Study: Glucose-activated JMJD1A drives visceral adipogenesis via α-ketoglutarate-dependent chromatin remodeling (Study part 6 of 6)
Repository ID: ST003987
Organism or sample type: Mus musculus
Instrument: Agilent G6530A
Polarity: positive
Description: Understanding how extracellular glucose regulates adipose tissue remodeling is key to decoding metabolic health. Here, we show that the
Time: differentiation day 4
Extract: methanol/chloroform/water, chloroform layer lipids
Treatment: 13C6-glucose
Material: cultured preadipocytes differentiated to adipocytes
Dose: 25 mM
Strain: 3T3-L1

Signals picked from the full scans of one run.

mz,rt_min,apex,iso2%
283.270,7.22,3.3e2,-
168.123,7.22,2.9e2,-
326.307,7.23,1.2e3,-
237.179,7.23,3.1e2,-
127.112,7.23,2.8e2,-
315.283,7.24,4.6e2,-
551.388,7.24,4.5e2,-
112.076,7.24,3.5e2,-
281.247,7.24,2.9e2,-
339.343,7.26,6.0e2,-
209.202,7.26,3.1e2,-
491.376,7.27,5.7e2,-
365.356,7.27,5.7e2,-
225.133,7.27,4.8e2,-
217.145,7.27,4.1e2,-
121.101,7.27,2.9e2,-
199.131,7.28,9.6e2,-
346.294,7.28,7.6e2,-
139.115,7.28,4.3e2,-
538.389,7.28,3.4e2,-
347.309,7.28,3.3e2,-
207.157,7.28,3.1e2,-
199.134,7.29,8.2e2,-
185.115,7.29,5.1e2,-
252.187,7.30,7.5e2,-
144.101,7.30,2.8e2,-
270.278,7.31,5.6e2,-
228.233,7.31,3.6e2,-
520.371,7.32,3.3e2,-
538.383,7.33,5.3e2,-
376.320,7.33,5.0e2,-
175.160,7.33,3.2e2,-
377.317,7.34,1.0e3,-
239.238,7.34,9.6e2,-
351.320,7.34,9.1e2,-
416.354,7.34,7.9e2,-
448.341,7.34,7.7e2,27
373.306,7.34,7.3e2,-
430.387,7.34,6.3e2,-
452.287,7.34,5.6e2,-
353.263,7.34,5.4e2,-
109.102,7.34,4.8e2,-
283.273,7.34,4.5e2,-
336.305,7.34,4.0e2,-
465.377,7.34,3.8e2,-
362.335,7.34,2.9e2,-
686.571,7.36,9.1e2,38
689.583,7.36,6.2e2,-
388.324,7.36,3.4e2,-
100.112,7.37,6.9e2,-
375.307,7.37,6.1e2,-
257.249,7.37,5.4e2,-
116.107,7.37,4.5e2,-
554.176,7.37,4.2e2,-
448.291,7.37,4.1e2,-
123.051,7.37,3.2e2,-
715.589,7.37,3.1e2,-
447.349,7.37,3.1e2,-
165.074,7.37,2.9e2,-
300.281,7.37,2.8e2,-
371.102,7.38,9.7e2,31
107.070,7.38,6.3e2,-
555.176,7.38,3.3e2,-
163.135,7.39,2.9e2,-
113.061,7.39,2.8e2,-
508.374,7.40,1.0e3,-
228.230,7.40,3.9e2,-
114.106,7.40,3.0e2,-
183.088,7.41,4.2e2,-
474.354,7.41,4.0e2,-
134.080,7.41,3.1e2,-
510.388,7.42,6.6e2,-
127.084,7.42,5.3e2,-
342.299,7.42,4.5e2,-
400.371,7.42,4.4e2,-
219.175,7.42,3.4e2,-
539.383,7.42,3.1e2,-
406.214,7.42,3.0e2,-
688.500,7.42,2.9e2,-
339.288,7.43,9.5e2,-
414.301,7.43,5.2e2,-
269.243,7.43,3.3e2,-
538.386,7.44,9.4e2,-
584.428,7.44,2.8e2,-
303.287,7.45,6.0e2,-
372.257,7.47,6.1e2,-
256.300,7.47,5.7e2,-
387.272,7.47,3.6e2,-
283.266,7.47,3.5e2,-
127.112,7.48,3.3e2,-
202.145,7.48,3.0e2,-
255.232,7.49,3.4e2,-
374.325,7.50,8.5e2,-
265.253,7.50,6.2e2,-
377.334,7.50,6.0e2,-
142.122,7.50,4.9e2,-
207.158,7.50,3.6e2,-
163.131,7.50,3.2e2,-
241.214,7.50,3.1e2,-
222.110,7.50,2.9e2,-
403.333,7.51,5.0e2,-
365.360,7.51,4.8e2,-
339.339,7.51,4.4e2,-
375.327,7.52,4.6e2,-
399.326,7.53,4.5e2,-
448.295,7.53,3.1e2,-
361.315,7.53,2.9e2,-
155.108,7.53,2.8e2,-
434.363,7.54,9.4e2,-
355.283,7.54,8.5e2,-
174.128,7.54,7.0e2,-
127.087,7.54,4.4e2,-
387.277,7.54,3.0e2,-
693.990,7.54,2.9e2,-
130.051,7.54,2.8e2,-
113.132,7.55,3.5e2,-
188.131,7.55,3.5e2,-
436.391,7.55,2.8e2,-
225.134,7.57,4.9e2,-
413.320,7.57,4.4e2,-
311.303,7.58,2.8e2,-
345.297,7.59,3.7e2,-
122.097,7.59,3.4e2,-
253.187,7.59,3.0e2,-
209.202,7.59,2.8e2,-
657.236,7.60,4.0e2,-
141.092,7.60,3.6e2,-
345.300,7.60,3.3e2,-
372.344,7.61,3.3e2,-
208.168,7.62,4.6e2,-
431.380,7.62,4.1e2,-
358.368,7.63,4.6e2,-
296.240,7.65,5.8e2,-
414.305,7.65,5.3e2,-
419.346,7.65,3.3e2,-
311.311,7.65,2.9e2,-
136.062,7.66,9.0e2,-
145.088,7.66,5.5e2,-
399.312,7.66,3.9e2,-
460.379,7.66,3.4e2,-
448.285,7.66,3.4e2,-
130.160,7.68,9.2e2,-
290.284,7.68,8.2e2,-
188.134,7.68,4.3e2,-
168.123,7.68,3.5e2,-
241.218,7.68,2.8e2,-
383.311,7.69,5.3e2,-
386.320,7.69,5.2e2,-
439.339,7.69,3.8e2,-
107.073,7.69,3.2e2,-
139.120,7.70,2.9e2,-
393.205,7.71,8.1e2,-
252.187,7.71,7.7e2,-
372.261,7.71,4.4e2,-
420.232,7.71,3.2e2,-
283.263,7.73,7.6e2,-
328.320,7.73,7.1e2,-
133.085,7.73,3.2e2,-
147.064,7.73,3.1e2,-
287.233,7.73,2.8e2,-
387.275,7.74,4.7e2,-
280.161,7.74,3.4e2,-
205.144,7.74,2.9e2,-
298.310,7.75,4.8e2,-
225.129,7.75,4.5e2,-
237.183,7.75,4.4e2,-
105.067,7.76,7.5e2,-
300.288,7.76,7.0e2,-
463.377,7.76,5.9e2,-
404.235,7.76,4.5e2,-
360.326,7.78,8.1e2,-
552.398,7.78,8.0e2,-
123.053,7.78,3.3e2,-
361.225,7.78,3.1e2,-
401.291,7.78,2.9e2,-
339.287,7.79,4.3e2,-
269.216,7.79,4.0e2,-
434.368,7.79,3.5e2,-
320.315,7.79,2.9e2,-
130.158,7.80,8.7e2,-
315.288,7.81,6.2e2,-
436.338,7.81,4.1e2,-
255.232,7.81,2.8e2,-
430.367,7.82,3.3e2,-
362.339,7.82,3.2e2,-
219.174,7.82,3.1e2,-
401.337,7.83,8.0e2,-
142.122,7.83,4.6e2,-
183.088,7.83,3.8e2,-
399.324,7.83,3.4e2,-
109.103,7.83,3.2e2,-
369.297,7.84,7.7e2,-
225.133,7.84,4.7e2,-
127.083,7.85,4.6e2,-
135.102,7.86,6.8e2,-
302.303,7.87,5.7e2,-
396.352,7.87,4.1e2,-
237.182,7.87,3.6e2,-
343.153,7.87,3.1e2,-
111.091,7.89,5.3e2,-
207.159,7.89,4.3e2,-
357.298,7.89,3.4e2,-
406.218,7.89,3.3e2,-
253.191,7.89,3.0e2,-
139.116,7.89,2.8e2,-
628.195,7.90,1.1e3,-
360.346,7.90,1.0e3,-
371.101,7.90,2.9e2,-
188.129,7.90,2.9e2,-
174.127,7.91,6.1e2,-
114.110,7.91,4.6e2,-
269.212,7.91,4.6e2,-
441.356,7.91,3.3e2,-
297.243,7.91,2.9e2,-
448.289,7.92,3.6e2,-
101.070,7.93,4.8e2,-
109.100,7.93,4.6e2,-
430.349,7.93,4.6e2,-
533.455,7.93,3.4e2,-
396.346,7.93,3.2e2,-
168.123,7.94,3.8e2,-
720.518,7.94,2.8e2,-
339.343,7.95,5.6e2,-
255.269,7.95,4.1e2,-
113.131,7.95,3.9e2,-
109.103,7.95,3.4e2,-
298.307,7.96,9.0e2,-
255.264,7.96,3.6e2,-
748.546,7.97,6.3e2,-
199.170,7.97,5.8e2,-
341.305,7.99,8.0e2,-
436.338,7.99,5.4e2,-
362.325,7.99,5.3e2,-
376.339,7.99,4.9e2,-
255.233,7.99,3.0e2,-
172.150,8.00,5.5e2,-
102.092,8.00,5.3e2,-
111.117,8.00,3.7e2,-
389.269,8.00,3.5e2,-
114.093,8.00,3.1e2,-
185.115,8.00,3.0e2,-
396.352,8.02,3.9e2,-
155.107,8.02,3.4e2,-
172.111,8.02,3.1e2,-
595.469,8.04,7.1e2,-
522.457,8.04,4.2e2,-
538.422,8.05,6.0e2,-
774.566,8.06,8.1e2,-
423.340,8.06,3.8e2,-
127.111,8.06,3.4e2,-
133.091,8.06,2.8e2,-
746.527,8.06,2.8e2,-
494.360,8.08,7.5e2,-
521.453,8.08,7.5e2,-
326.339,8.08,2.9e2,-
296.243,8.10,6.2e2,-
372.256,8.10,5.4e2,-
331.319,8.10,3.8e2,-
209.198,8.10,3.5e2,-
554.495,8.11,6.5e2,-
414.303,8.11,5.6e2,-
555.500,8.11,3.9e2,-
829.479,8.11,3.0e2,-
385.331,8.12,5.6e2,-
418.354,8.12,4.3e2,-
109.100,8.12,3.9e2,-
401.292,8.12,3.1e2,-
165.082,8.12,3.1e2,-
807.500,8.13,3.8e2,-
388.331,8.13,3.6e2,-
748.544,8.14,8.8e2,-
1169.707,8.14,6.9e2,26
313.272,8.14,5.0e2,-
556.503,8.14,4.8e2,85
225.130,8.14,4.2e2,-
133.086,8.14,2.9e2,-
732.485,8.15,6.9e2,-
425.361,8.15,3.6e2,-
114.106,8.15,3.6e2,-
462.399,8.15,3.5e2,-
822.749,8.15,3.3e2,-
172.100,8.15,3.2e2,-
734.527,8.15,2.9e2,-
536.503,8.15,2.8e2,-
444.368,8.16,5.6e2,-
102.128,8.16,5.0e2,-
269.219,8.16,4.5e2,-
237.180,8.16,4.1e2,-
325.310,8.16,4.0e2,-
342.338,8.16,3.5e2,-
732.478,8.17,8.4e2,-
142.121,8.17,4.8e2,-
409.332,8.18,9.0e2,-
427.365,8.20,3.6e2,-
156.158,8.20,2.8e2,-
693.990,8.21,3.7e2,-
774.568,8.21,3.2e2,-
429.240,8.22,1.1e3,-
535.470,8.22,1.1e3,-
413.266,8.22,8.6e2,-
803.539,8.22,7.5e2,-
451.360,8.22,5.2e2,-
495.485,8.22,5.1e2,-
621.488,8.22,5.0e2,-
452.331,8.22,4.5e2,-
262.252,8.22,3.8e2,-
105.068,8.23,6.6e2,-
503.383,8.23,4.1e2,-
269.216,8.23,3.6e2,-
674.473,8.24,8.9e2,20
1135.705,8.24,7.5e2,-
466.353,8.24,7.2e2,-
339.345,8.24,7.0e2,-
252.190,8.24,6.6e2,-
116.107,8.24,6.0e2,-
490.388,8.24,5.8e2,-
452.338,8.24,4.6e2,-
862.622,8.25,9.1e2,-
682.563,8.25,7.2e2,-
538.515,8.25,6.8e2,-
520.510,8.25,6.5e2,-
784.622,8.25,5.1e2,-
574.485,8.25,4.9e2,-
142.124,8.25,4.1e2,-
274.091,8.26,5.8e2,-
158.154,8.26,5.6e2,-
292.102,8.26,3.9e2,-
163.134,8.26,3.6e2,-
248.164,8.27,4.9e2,-
147.065,8.28,4.8e2,-
324.235,8.28,3.2e2,-
796.542,8.28,3.1e2,-
401.340,8.29,7.9e2,-
129.054,8.29,6.2e2,-
259.191,8.29,4.1e2,-
403.355,8.29,3.2e2,-
111.045,8.29,3.1e2,-
270.278,8.29,3.0e2,-
580.431,8.31,8.8e2,-
647.509,8.31,5.7e2,-
600.497,8.31,4.1e2,-
168.124,8.31,3.1e2,-
241.178,8.31,3.1e2,-
324.230,8.31,3.0e2,-
568.508,8.31,3.0e2,-
857.515,8.32,9.6e2,-
746.512,8.32,4.3e2,-
448.285,8.32,3.6e2,-
452.325,8.32,2.8e2,-
606.447,8.33,8.0e2,-
326.343,8.33,5.8e2,-
365.359,8.33,5.0e2,-
114.135,8.33,4.3e2,-
188.131,8.33,4.1e2,-
183.089,8.33,4.1e2,-
585.484,8.33,4.0e2,-
125.072,8.33,3.6e2,-
397.332,8.34,9.4e2,-
105.068,8.34,6.1e2,-
209.201,8.34,4.8e2,-
854.057,8.34,4.4e2,-
185.115,8.34,4.3e2,-
219.175,8.34,3.0e2,-
203.124,8.34,2.8e2,-
702.212,8.35,8.1e2,-
703.215,8.35,6.5e2,-
704.209,8.35,5.3e2,-
282.280,8.35,3.9e2,-
122.098,8.35,3.5e2,-
147.113,8.35,3.4e2,-
400.284,8.36,8.2e2,-
722.530,8.36,7.1e2,-
776.577,8.37,7.2e2,-
362.357,8.37,6.6e2,-
650.472,8.37,6.0e2,-
399.343,8.37,3.6e2,-
385.340,8.37,3.3e2,-
556.509,8.38,7.1e2,-
558.513,8.38,5.7e2,-
662.473,8.38,5.2e2,-
560.522,8.38,5.2e2,-
665.484,8.38,4.7e2,-
340.292,8.38,4.3e2,-
427.373,8.38,3.3e2,-
127.110,8.38,3.0e2,-
270.282,8.38,3.0e2,-
883.530,8.39,9.0e2,-
429.372,8.39,8.7e2,-
252.187,8.39,6.5e2,-
555.504,8.39,6.4e2,-
688.489,8.39,5.5e2,28
557.512,8.39,4.3e2,-
111.091,8.39,4.3e2,-
824.572,8.39,3.2e2,-
809.516,8.39,3.1e2,-
269.214,8.41,4.4e2,-
737.505,8.42,1.2e3,29
386.271,8.42,1.1e3,-
296.242,8.42,6.9e2,-
706.503,8.42,5.0e2,-
